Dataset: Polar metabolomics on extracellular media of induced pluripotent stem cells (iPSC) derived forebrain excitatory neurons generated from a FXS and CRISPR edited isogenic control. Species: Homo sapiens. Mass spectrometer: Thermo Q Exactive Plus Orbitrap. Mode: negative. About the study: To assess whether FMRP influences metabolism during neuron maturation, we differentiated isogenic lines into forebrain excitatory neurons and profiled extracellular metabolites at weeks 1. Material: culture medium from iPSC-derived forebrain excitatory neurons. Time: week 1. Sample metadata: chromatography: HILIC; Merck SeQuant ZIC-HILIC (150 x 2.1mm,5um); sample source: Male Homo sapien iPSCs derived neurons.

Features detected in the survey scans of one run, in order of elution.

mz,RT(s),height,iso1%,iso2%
190.081,294,4.8e4,-,-
367.128,294,4.8e4,-,-
280.096,294,4.7e4,-,-
312.173,294,4.6e4,-,-
283.120,294,4.6e4,-,-
271.119,294,4.2e4,-,-
305.127,294,4.1e4,-,-
223.108,294,4.0e4,-,-
221.057,294,3.8e4,-,-
233.068,294,3.8e4,-,-
325.130,294,3.7e4,-,-
386.182,294,3.6e4,-,-
272.116,294,3.3e4,-,-
292.132,294,3.3e4,-,-
279.112,294,3.2e4,-,-
255.136,294,3.2e4,-,-
387.066,295,6.9e4,23,13
550.150,295,5.3e4,-,-
228.089,296,2.5e5,-,-
188.057,296,2.3e5,-,-
117.020,296,2.3e5,-,-
191.093,296,2.1e5,-,-
166.061,296,2.1e5,-,-
243.062,296,2.1e5,6,-
174.066,296,2.0e5,-,-
159.030,296,1.9e5,-,-
255.100,296,1.7e5,-,-
199.073,296,1.7e5,-,-
176.046,296,1.7e5,-,-
178.061,296,1.6e5,-,-
176.057,296,1.6e5,-,-
205.073,296,1.5e5,-,-
115.014,296,1.5e5,-,-
201.089,296,1.5e5,-,-
104.024,296,1.5e5,-,-
242.104,296,1.4e5,-,-
179.057,296,1.4e5,-,-
177.041,296,1.2e5,-,-
229.084,296,1.2e5,-,-
154.061,296,1.1e5,-,-
72.008,296,1.1e5,-,-
227.105,296,1.1e5,-,-
139.006,296,1.1e5,-,-
153.030,296,1.0e5,-,-
230.068,296,9.8e4,-,-
220.084,296,9.7e4,-,-
119.043,296,9.6e4,-,-
197.057,296,9.3e4,-,-
108.044,296,9.1e4,-,-
126.019,296,9.0e4,-,-
187.081,296,9.0e4,-,-
142.050,296,8.5e4,-,-
513.186,296,8.4e4,27,-
231.100,296,7.7e4,-,-
106.036,296,7.6e4,-,-
139.014,296,7.6e4,-,-
84.019,296,7.6e4,-,-
219.088,296,7.6e4,-,-
205.061,296,7.3e4,-,-
188.082,296,7.2e4,-,-
170.071,296,7.1e4,-,-
112.050,296,7.0e4,-,-
253.121,296,6.8e4,-,-
168.077,296,6.6e4,-,-
123.066,296,6.5e4,-,-
152.071,296,6.4e4,-,-
195.067,296,6.0e4,-,-
132.867,296,5.9e4,-,-
106.043,296,5.7e4,-,-
256.095,296,5.5e4,-,-
281.116,296,5.0e4,-,-
232.120,296,4.8e4,-,-
216.052,296,4.7e4,-,-
103.029,296,4.6e4,-,-
152.082,296,4.5e4,-,-
225.077,296,4.5e4,-,-
578.187,296,4.3e4,-,-
279.100,296,4.2e4,-,-
551.150,296,4.1e4,-,-
271.131,296,4.0e4,-,-
221.068,296,3.9e4,-,-
274.095,296,3.6e4,-,-
247.095,296,3.6e4,-,-
683.268,296,3.6e4,31,-
266.080,296,3.5e4,-,-
375.160,296,1.8e5,25,-
264.101,296,8.2e4,-,-
254.105,296,5.3e4,-,-
539.198,296,5.0e4,20,-
401.133,296,4.8e4,17,-
386.075,296,3.6e4,-,-
416.098,297,1.8e5,-,-
266.119,297,1.4e5,-,-
118.065,297,1.4e5,-,-
222.030,297,8.7e4,-,-
181.069,297,8.2e4,-,-
146.060,297,7.9e4,-,-
265.148,297,7.6e4,-,-
131.060,297,7.5e4,-,-
100.932,297,6.6e4,-,-
189.089,297,6.5e4,-,-
163.051,297,6.1e4,-,-
168.049,297,5.9e4,-,-
296.127,297,5.1e4,-,-
222.062,297,4.5e4,-,-
230.093,297,4.0e4,-,-
262.094,297,3.8e4,-,-
411.103,297,3.3e4,-,-
283.095,297,3.3e4,-,-
241.109,297,3.2e4,-,-
517.202,297,3.1e4,-,-
283.138,297,6.8e4,-,-
457.271,297,3.8e4,-,-
164.051,299,1.3e5,-,-
202.108,299,8.7e4,-,-
170.101,299,4.3e4,-,-
269.104,299,4.0e4,-,-
326.188,299,3.9e4,-,-
562.222,299,3.8e4,-,-
253.145,299,3.0e4,-,-
164.081,300,2.0e5,-,-
162.055,300,1.6e5,-,-
221.154,300,8.2e4,-,-
211.097,300,5.9e4,-,-
73.016,300,5.5e4,-,-
121.003,300,4.4e4,-,-
339.038,300,4.0e4,-,-
126.055,300,3.8e4,-,-
76.003,301,1.8e5,-,-
267.066,301,7.8e4,-,-
100.998,301,5.2e4,-,-
207.089,301,4.8e4,-,-
163.070,301,4.7e4,-,-
167.107,301,4.7e4,-,-
96.044,301,4.5e4,-,-
176.093,301,4.1e4,-,-
192.088,301,3.9e4,-,-
236.125,301,3.8e4,-,-
248.054,301,3.4e4,-,-
245.079,301,3.0e4,-,-
385.109,302,3.5e4,-,-
338.037,303,1.9e5,-,-
165.091,303,7.4e4,-,-
94.037,303,4.4e4,-,-
310.108,303,4.0e4,-,-
176.071,303,4.0e4,-,-
92.013,303,3.8e4,-,-
192.066,304,2.7e5,-,-
293.144,304,7.8e4,-,-
515.107,304,7.3e4,-,-
164.139,304,6.4e4,-,-
146.046,304,5.2e4,-,-
201.041,304,4.8e4,-,-
132.867,304,4.5e4,-,-
188.082,304,4.3e4,-,-
457.098,304,3.6e4,21,-
123.901,304,3.4e4,-,-
72.992,306,4.9e4,-,-
136.990,306,4.8e4,-,-
281.151,306,4.7e4,-,-
156.066,306,3.6e4,-,-
355.136,306,5.3e4,-,-
116.034,307,6.3e4,-,-
130.929,307,5.2e4,-,-
194.905,307,5.2e4,-,-
248.150,307,5.1e4,-,-
163.039,307,4.6e4,-,-
151.070,307,4.5e4,-,-
172.097,309,1.5e5,-,-
146.024,309,9.5e4,-,-
350.028,309,8.5e4,8,-
270.976,309,4.6e4,-,-
79.956,309,4.5e4,-,-
74.992,309,4.0e4,-,-
199.098,309,3.7e4,-,-
329.049,310,1.4e5,-,-
143.070,310,4.6e4,-,-
136.998,310,4.4e4,-,-
157.086,310,4.0e4,-,-
163.070,310,3.7e4,-,-
310.029,310,3.4e4,-,-
390.020,310,3.0e4,-,-
168.049,312,6.0e4,-,-
115.003,313,7.8e4,-,-
154.947,313,6.7e4,-,-
113.023,313,5.6e4,-,-
165.018,313,5.6e4,-,-
93.044,313,5.1e4,-,-
155.045,313,4.8e4,-,-
235.134,313,3.4e4,-,-
172.957,314,1.8e5,-,-
187.041,314,1.0e5,-,-
314.123,314,3.3e4,-,-
312.012,314,3.1e4,-,-
162.959,316,1.0e5,-,-
100.984,316,8.3e4,-,-
109.003,316,5.7e4,-,-
139.014,316,5.6e4,-,-
168.041,316,5.3e4,-,-
228.932,316,5.3e4,-,-
